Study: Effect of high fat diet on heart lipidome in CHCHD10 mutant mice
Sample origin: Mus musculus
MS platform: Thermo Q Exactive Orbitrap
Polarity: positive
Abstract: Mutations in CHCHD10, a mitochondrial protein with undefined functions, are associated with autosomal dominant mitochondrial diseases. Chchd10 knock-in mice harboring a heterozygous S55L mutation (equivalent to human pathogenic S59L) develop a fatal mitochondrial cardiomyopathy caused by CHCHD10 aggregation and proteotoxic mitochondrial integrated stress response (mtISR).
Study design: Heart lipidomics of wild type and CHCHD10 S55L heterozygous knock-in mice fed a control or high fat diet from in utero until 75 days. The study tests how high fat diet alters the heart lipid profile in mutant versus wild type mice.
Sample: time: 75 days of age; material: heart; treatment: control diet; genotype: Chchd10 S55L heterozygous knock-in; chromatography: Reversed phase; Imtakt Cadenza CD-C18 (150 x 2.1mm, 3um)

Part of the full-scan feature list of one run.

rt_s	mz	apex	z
1646	430.9138	8.2e5	1
1646	498.9015	5.7e5	-
1646	362.9263	5.5e5	-
1646	566.8891	5.3e5	-
1646	702.8639	5.2e5	-
1646	634.8764	3.7e5	-
1646	770.8517	3.5e5	-
1646	838.8388	3.3e5	-
1647	393.2976	5.0e5	1
1647	497.4798	3.6e5	2
1647	395.4109	3.4e5	1
1647	331.9888	3.2e5	3
1648	608.8769	3.3e5	-
1648	540.8895	2.4e5	-
1650	409.2712	3.6e5	1
1651	814.6293	2.0e6	1
1651	813.6842	1.2e6	1
1651	787.6662	1.1e6	1
1651	599.5030	1.0e6	1
1651	759.6345	9.1e5	1
1651	815.6966	7.8e5	1
1651	746.5667	6.0e5	1
1651	824.5513	5.8e5	1
1651	802.5933	5.4e5	1
1651	800.6155	5.4e5	1
1651	932.3094	5.2e5	-
1651	932.5095	5.1e5	-
1651	779.4237	4.8e5	3
1651	801.6823	4.5e5	1
1651	818.5881	4.0e5	1
1651	776.5916	3.7e5	3
1651	1165.1353	3.6e5	-
1651	785.6486	3.4e5	-
1651	934.9066	3.4e5	1
1651	802.6292	3.3e5	-
1651	774.5994	3.2e5	-
1651	1168.3822	3.0e5	2
1651	776.4236	2.7e5	3
1651	895.7151	2.7e5	-
1651	897.7303	2.7e5	1
1651	811.6668	2.6e5	-
1651	752.5582	2.4e5	-
1652	834.5991	4.0e6	1
1652	768.5528	2.1e6	1
1652	836.6134	2.1e6	1
1652	734.5684	2.0e6	1
1652	792.5520	1.5e6	1
1652	744.5532	1.4e6	1
1652	931.9081	8.1e5	1
1652	794.5658	7.3e5	1
1652	780.5511	7.3e5	1
1652	816.5738	6.1e5	1
1652	1164.3831	6.0e5	2
1652	800.5783	5.7e5	1
1652	772.5835	5.7e5	1
1652	753.6125	4.3e5	1
1652	731.6055	4.0e5	1
1652	796.5822	3.7e5	-
1652	766.5725	3.7e5	1
1652	603.5349	3.2e5	-
1652	935.5081	3.1e5	1
1652	856.5735	3.0e5	1
1652	794.6034	2.9e5	-
1652	858.5872	2.5e5	-
1652	718.5360	2.5e5	-
1652	757.6195	2.5e5	-
1653	808.5825	4.4e6	1
1653	904.5897	1.6e6	1
1653	703.5739	1.6e6	1
1653	764.5211	1.3e6	1
1653	732.5528	1.2e6	1
1653	876.8000	1.0e6	1
1653	790.5362	9.9e5	1
1653	627.5342	9.6e5	1
1653	790.5711	9.5e5	-
1653	902.8147	8.9e5	1
1653	748.5263	8.8e5	1
1653	874.7843	8.0e5	1
1653	766.5360	7.5e5	1
1653	832.5828	7.3e5	1
1653	900.7997	7.0e5	1
1653	932.1093	6.3e5	-
1653	887.5632	6.0e5	-
1653	836.5445	5.9e5	1
1653	792.5879	5.7e5	1
1653	742.5372	5.7e5	1
1653	740.5214	4.9e5	1
1653	935.1059	4.6e5	1
1653	716.5217	4.6e5	1
1653	931.7081	4.5e5	1
1653	738.6464	4.5e5	-
1653	812.6542	4.5e5	-
1653	638.5710	4.4e5	1
1653	829.7969	4.1e5	1
1653	565.5660	4.0e5	1
1653	850.7846	4.0e5	1
1653	814.5608	4.0e5	1
1653	848.7689	3.8e5	-
1653	849.7711	3.5e5	-
1653	610.5395	3.3e5	1
